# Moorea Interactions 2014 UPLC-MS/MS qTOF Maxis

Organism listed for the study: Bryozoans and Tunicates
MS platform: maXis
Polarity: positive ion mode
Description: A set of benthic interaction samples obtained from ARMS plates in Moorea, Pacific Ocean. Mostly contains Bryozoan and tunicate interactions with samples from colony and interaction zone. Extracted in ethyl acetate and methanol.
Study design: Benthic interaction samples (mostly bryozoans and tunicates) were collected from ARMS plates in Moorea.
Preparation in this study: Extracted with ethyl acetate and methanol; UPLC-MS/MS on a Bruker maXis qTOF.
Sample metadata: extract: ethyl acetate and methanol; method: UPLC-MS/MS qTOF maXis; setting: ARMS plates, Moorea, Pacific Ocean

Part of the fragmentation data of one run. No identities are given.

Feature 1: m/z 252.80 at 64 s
{71.60, 0.31}|{105.01, 0.35}|{119.01, 0.30}|{123.67, 0.43}|{155.82, 0.32}|{165.80, 0.31}|{180.81, 0.57}|{198.81, 0.64}|{200.80, 0.44}|{208.80, 0.40}|{216.81, 1.00}|{218.80, 0.47}|{220.11, 0.33}|{231.29, 0.30}|{234.80, 0.73}|{235.81, 0.39}|{236.80, 0.45}|{240.79, 0.36}

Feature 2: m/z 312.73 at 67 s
{107.02, 0.37}|{152.94, 0.29}|{201.78, 0.34}|{203.77, 0.32}|{210.12, 0.36}|{216.82, 0.28}|{224.84, 0.29}|{226.76, 0.26}|{244.71, 0.28}|{253.26, 0.34}|{258.74, 1.00}|{259.74, 0.25}|{269.75, 0.29}|{276.73, 0.89}|{291.72, 0.38}|{292.73, 0.28}|{294.74, 0.60}|{295.73, 0.28}

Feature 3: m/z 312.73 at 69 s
{93.71, 0.35}|{130.47, 0.30}|{148.97, 0.50}|{149.97, 0.39}|{156.88, 0.38}|{192.88, 0.43}|{221.78, 0.50}|{233.80, 0.46}|{235.74, 0.33}|{243.72, 0.38}|{253.76, 0.30}|{258.74, 0.32}|{259.39, 0.36}|{259.73, 0.33}|{276.73, 1.00}|{277.73, 0.32}|{294.73, 0.72}|{312.73, 0.34}

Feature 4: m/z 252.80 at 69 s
{99.93, 0.25}|{116.82, 0.23}|{158.83, 0.21}|{159.98, 0.32}|{165.57, 0.33}|{177.79, 0.21}|{180.81, 0.25}|{186.07, 0.28}|{198.80, 0.50}|{199.80, 0.28}|{200.80, 0.21}|{212.79, 0.23}|{216.80, 1.00}|{217.83, 0.26}|{220.80, 0.22}|{222.36, 0.27}|{234.80, 0.72}|{252.80, 0.33}

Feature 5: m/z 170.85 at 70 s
{94.60, 0.21}|{97.90, 0.20}|{106.89, 0.24}|{114.08, 0.18}|{116.86, 0.43}|{121.99, 0.22}|{124.89, 0.25}|{128.87, 0.24}|{129.93, 0.34}|{130.90, 0.20}|{131.92, 0.24}|{133.90, 0.24}|{134.86, 1.00}|{134.89, 0.21}|{136.85, 0.19}|{142.89, 0.27}|{152.86, 0.58}|{170.85, 0.22}

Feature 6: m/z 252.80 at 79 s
{92.00, 0.30}|{105.18, 0.24}|{109.97, 0.30}|{117.92, 0.24}|{118.95, 0.28}|{135.86, 0.26}|{135.98, 0.26}|{156.88, 0.45}|{185.79, 0.36}|{198.80, 0.97}|{199.80, 0.31}|{199.83, 0.30}|{203.27, 0.32}|{216.81, 0.84}|{230.79, 0.25}|{234.81, 1.00}|{235.80, 0.27}|{236.79, 0.43}

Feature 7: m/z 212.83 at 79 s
{61.30, 0.33}|{88.90, 0.39}|{97.90, 0.29}|{100.39, 0.33}|{106.90, 0.44}|{115.90, 0.33}|{121.88, 0.45}|{124.90, 1.00}|{129.86, 0.38}|{132.87, 0.34}|{132.90, 0.39}|{133.89, 0.41}|{134.86, 0.74}|{136.86, 0.53}|{138.88, 0.35}|{142.90, 0.67}|{148.86, 0.38}|{167.94, 0.34}

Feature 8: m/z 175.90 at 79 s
{62.16, 0.21}|{62.32, 0.22}|{76.66, 0.25}|{93.86, 0.19}|{106.93, 0.23}|{116.86, 0.20}|{127.86, 0.21}|{134.86, 0.27}|{135.41, 0.21}|{136.86, 0.25}|{138.87, 1.00}|{139.86, 0.22}|{140.87, 0.22}|{146.87, 0.19}|{155.88, 0.25}|{156.86, 0.36}|{158.86, 0.20}|{159.88, 0.19}

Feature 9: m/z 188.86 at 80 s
{50.46, 0.06}|{100.87, 0.37}|{108.89, 0.53}|{118.90, 0.39}|{120.88, 0.22}|{122.87, 0.12}|{123.88, 0.44}|{124.88, 0.41}|{127.88, 0.43}|{134.86, 0.47}|{135.39, 0.66}|{135.40, 0.22}|{135.86, 0.40}|{140.88, 1.00}|{152.85, 0.36}|{156.88, 0.37}|{158.90, 0.49}|{174.87, 0.34}

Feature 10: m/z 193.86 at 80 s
{57.96, 0.05}|{92.41, 0.37}|{99.10, 0.42}|{109.94, 0.31}|{110.91, 0.43}|{116.86, 1.00}|{117.01, 0.09}|{134.87, 0.53}|{138.88, 0.42}|{153.94, 0.25}|{159.97, 0.28}|{160.88, 0.42}|{172.89, 0.31}

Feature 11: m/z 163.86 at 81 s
{97.90, 0.44}|{98.40, 0.47}|{106.89, 0.59}|{115.90, 0.39}|{116.40, 0.45}|{120.87, 0.48}|{124.86, 0.38}|{124.90, 1.00}|{125.38, 0.27}|{133.90, 0.47}|{136.86, 0.46}|{142.90, 0.45}|{145.86, 0.48}|{145.90, 0.30}|{147.93, 0.30}|{148.85, 0.27}|{152.88, 0.27}|{154.88, 0.46}

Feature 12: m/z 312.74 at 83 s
{168.82, 0.33}|{178.80, 0.34}|{216.89, 0.34}|{221.78, 0.34}|{240.74, 0.29}|{244.76, 0.43}|{247.25, 0.43}|{258.73, 0.57}|{269.75, 0.30}|{276.74, 0.71}|{278.73, 0.29}|{283.24, 0.34}|{291.21, 0.38}|{292.23, 0.45}|{294.73, 1.00}|{295.73, 0.31}|{296.72, 0.36}|{301.21, 0.31}
